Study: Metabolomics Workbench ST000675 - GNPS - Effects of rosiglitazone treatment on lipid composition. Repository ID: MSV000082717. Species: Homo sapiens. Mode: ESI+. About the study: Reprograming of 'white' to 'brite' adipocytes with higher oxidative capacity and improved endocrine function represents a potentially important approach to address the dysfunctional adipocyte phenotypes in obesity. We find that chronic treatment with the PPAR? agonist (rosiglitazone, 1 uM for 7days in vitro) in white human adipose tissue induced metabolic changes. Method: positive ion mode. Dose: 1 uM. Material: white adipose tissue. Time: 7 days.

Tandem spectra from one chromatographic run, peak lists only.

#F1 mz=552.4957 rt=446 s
TALL (50-100%): m/z 552.4969
MEDIUM (15-50%): m/z 534.5395
SHORT (0-15%): m/z 241.2406 264.2652 266.2792 267.2880 268.2958 270.2832 282.2798 283.2333 285.2988 496.2630 516.4992 534.4965

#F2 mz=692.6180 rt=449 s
TALL (50-100%): m/z 692.6163
MEDIUM (15-50%): m/z 100.1135 577.5134 632.4594
SHORT (0-15%): m/z 55.0590 319.1922 320.1930 322.2150 375.2205 376.2334 495.2680 551.3181 607.3977 675.4598

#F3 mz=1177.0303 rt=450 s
TALL (50-100%): m/z 575.5028 610.5381
MEDIUM (15-50%): m/z 313.2728 337.2731 549.4876 584.5273 1177.0375
SHORT (0-15%): m/z 245.2276 263.2381 311.2625 339.2890 567.5002 593.5162 1158.7809

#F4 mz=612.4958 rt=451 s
TALL (50-100%): m/z 577.5082
MEDIUM (15-50%): m/z 313.2735 314.2776 315.2805 338.2776 339.2812
SHORT (0-15%): m/z 264.2413 312.2612 337.2740 340.2931 341.2948 575.5029 576.5062 595.5191

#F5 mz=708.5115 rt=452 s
TALL (50-100%): m/z 663.4520 708.5106
MEDIUM (15-50%): m/z 495.2693 551.3276 575.4999 607.3887
SHORT (0-15%): m/z 383.1474 411.3037 435.3121 439.1998 567.5658 667.2320 667.2604 691.5228

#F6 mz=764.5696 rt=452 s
TALL (50-100%): m/z 579.5328
SHORT (0-15%): m/z 101.1066 102.1272 172.1052 253.2502 340.2794 465.3224 491.3482 547.4576 549.4606 573.4844 574.4859 607.3872 663.4445

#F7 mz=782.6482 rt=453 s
TALL (50-100%): m/z 782.6386
MEDIUM (15-50%): m/z 483.3653 509.3831 577.5163 747.6121
SHORT (0-15%): m/z 227.1278 389.3066 390.3081 391.3109 393.2946 394.2999 491.3725 641.5848 765.6119

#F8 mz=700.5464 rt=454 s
TALL (50-100%): m/z 700.5482
MEDIUM (15-50%): m/z 407.3141 523.4742
SHORT (0-15%): m/z 337.2767 364.2572 379.2868 405.3040 427.3000 595.4648 623.5001 665.5555 683.5001 683.5167 683.5408

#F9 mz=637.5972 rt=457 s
TALL (50-100%): m/z 602.5205
MEDIUM (15-50%): m/z 337.2737 338.2774 339.2895 340.2929 620.5315
SHORT (0-15%): m/z 245.2267 246.2305 263.2374 264.2409 265.2527 266.2568 528.4855 601.5195

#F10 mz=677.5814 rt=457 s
TALL (50-100%): m/z 59.0639 379.2854 380.2876 600.5040 660.5264
SHORT (0-15%): m/z 261.2239 263.2374 378.2719 381.3006 382.3036 572.4706 579.5359 599.4990 642.5159

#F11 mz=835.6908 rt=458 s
TALL (50-100%): m/z 652.6000 776.5946
SHORT (0-15%): m/z 535.4108 562.3736 578.5410 590.5023 641.5068 818.6390

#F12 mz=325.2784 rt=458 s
TALL (50-100%): m/z 55.0567 57.0359 101.0621
MEDIUM (15-50%): m/z 69.0732 97.1081

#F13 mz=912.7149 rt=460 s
TALL (50-100%): m/z 895.6817 912.7103
MEDIUM (15-50%): m/z 309.2785
SHORT (0-15%): m/z 375.2846 393.2996 503.3849 547.4735 549.4747 551.5047 595.3939 604.4563 859.6321 877.6412 877.6943

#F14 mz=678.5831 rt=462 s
TALL (50-100%): m/z 382.3027 383.3035 407.3078 573.4730 661.5330
MEDIUM (15-50%): m/z 59.0637 377.2675 379.2820 381.2928 405.2969 406.3059 572.4854 601.5118
SHORT (0-15%): m/z 660.5412

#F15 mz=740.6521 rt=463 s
TALL (50-100%): m/z 467.3703 549.4843 705.6053
MEDIUM (15-50%): m/z 425.3598 449.3731 451.3762 451.3922 466.3603 521.4506 547.4746 563.5114 658.4843 723.5974 723.6193

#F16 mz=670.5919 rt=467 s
TALL (50-100%): m/z 551.5008
MEDIUM (15-50%): m/z 313.2729 386.2821 387.2826 397.2935 523.4753 652.6012
SHORT (0-15%): m/z 100.1140 102.0915 102.1313 264.2712 385.2701 635.5922 653.5475

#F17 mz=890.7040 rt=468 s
TALL (50-100%): m/z 890.7068
MEDIUM (15-50%): m/z 549.4800 855.6794 873.6741
SHORT (0-15%): m/z 573.4182 591.4238 599.4360 601.4504 601.5163 617.4392 619.4509 705.5577 837.6671 855.7167

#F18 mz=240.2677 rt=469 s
TALL (50-100%): m/z 240.2685
MEDIUM (15-50%): m/z 85.0426 127.0860 149.0223 195.1225 223.1347
SHORT (0-15%): m/z 55.0566 84.0818 105.0356 177.0555 180.9831 198.0816 198.1005 223.1635

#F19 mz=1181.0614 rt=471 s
TALL (50-100%): m/z 551.5032 577.5190 612.5551
MEDIUM (15-50%): m/z 313.2735 339.2890 586.5379 595.5264 1181.0613
SHORT (0-15%): m/z 569.5132

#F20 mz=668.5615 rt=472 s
TALL (50-100%): m/z 385.2726
SHORT (0-15%): m/z 59.0694 74.0991 79.0572 105.0686 135.1158 185.1328 213.1544 266.2848 269.2289 293.2122 549.4766 651.5308 651.5525

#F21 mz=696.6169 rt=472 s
TALL (50-100%): m/z 577.5178
MEDIUM (15-50%): m/z 423.3108 549.4841 581.5411
SHORT (0-15%): m/z 88.1115 102.0925 102.1281 265.2509 313.2740 339.2867 397.2906 425.3283 437.3794 636.4828

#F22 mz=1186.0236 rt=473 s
TALL (50-100%): m/z 617.5105
MEDIUM (15-50%): m/z 591.4955 1186.0117
SHORT (0-15%): m/z 309.2830 682.6522 682.6783 1168.8177

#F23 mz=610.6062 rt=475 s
TALL (50-100%): m/z 575.5017
MEDIUM (15-50%): m/z 313.2728 337.2755 339.2889
SHORT (0-15%): m/z 239.2279 245.2279 250.9690 263.2434 311.2570 355.0680 543.5031 573.6620 577.5176 593.5235

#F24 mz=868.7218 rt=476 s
TALL (50-100%): m/z 523.4701 549.4810 577.5197 683.6056 851.6500
MEDIUM (15-50%): m/z 184.0760 309.2769 535.3962 577.4390 579.4979 588.4671 591.4883 605.4728 851.6805

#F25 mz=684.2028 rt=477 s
TALL (50-100%): m/z 684.2029
MEDIUM (15-50%): m/z 341.0167 355.0695 429.0887
SHORT (0-15%): m/z 147.0662 207.0331 221.0838 266.9977 281.0528 295.1021 324.9855 400.9842 415.0385 475.0002

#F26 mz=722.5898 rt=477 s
TALL (50-100%): m/z 575.5033 603.5271
MEDIUM (15-50%): m/z 88.1140 423.3142 425.3288 449.3281
SHORT (0-15%): m/z 102.0921 265.2433 339.2848 421.2944 519.4345 577.5291 581.5352 607.5529

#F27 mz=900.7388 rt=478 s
TALL (50-100%): m/z 575.5030 882.7128
MEDIUM (15-50%): m/z 571.4716 601.5259 603.5296 627.4589 865.6882 883.7084
SHORT (0-15%): m/z 288.1913 587.4644 629.4717 644.4855 883.6301 883.6718

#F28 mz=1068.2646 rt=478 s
TALL (50-100%): m/z 1068.2589
SHORT (0-15%): m/z 165.0917 307.2631 309.2691 309.2921 429.3696

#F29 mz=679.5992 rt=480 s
TALL (50-100%): m/z 381.2995 382.3030 408.3187 574.4885
MEDIUM (15-50%): m/z 379.2845 380.2853 407.3139 573.4856 602.5211 662.5410
SHORT (0-15%): m/z 263.2365 264.2398 492.4099 644.5287

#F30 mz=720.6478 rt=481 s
TALL (50-100%): m/z 720.6409
MEDIUM (15-50%): m/z 100.1141 579.5262 605.5474 660.4861
SHORT (0-15%): m/z 59.0623 296.2834 319.1922 321.2119 322.2113 531.3951 579.5827 629.6005 703.5444
